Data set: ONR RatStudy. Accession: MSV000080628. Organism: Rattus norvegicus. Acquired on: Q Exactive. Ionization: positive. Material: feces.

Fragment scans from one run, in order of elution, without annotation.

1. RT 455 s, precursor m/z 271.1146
strong (>30%): 135.0029 271.1147
medium (5-30%): 90.9767 162.9979
weak (<5%): 64.9778 91.9230 121.9659 184.9799 224.9189 225.1106 255.7513

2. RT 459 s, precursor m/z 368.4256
strong (>30%): 90.9767 368.4259
medium (5-30%): 64.9778 80.9480 107.9668 158.9643 162.9978
weak (<5%): 141.9167 195.9619 230.9865 256.9090 321.8347

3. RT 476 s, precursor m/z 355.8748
strong (>30%): 124.0870 161.0963 168.9201 249.1853 308.8990 309.9012
medium (5-30%): 91.0577 176.1197 177.0910 186.9299 313.8462 331.8575 331.9165 332.9159

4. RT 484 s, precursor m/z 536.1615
strong (>30%): 167.0555 299.0613
medium (5-30%): 91.0574 149.0454 182.2088 239.0958 266.8564 277.7188 281.0507 298.2135 300.0629 344.9743 410.1925 482.5633
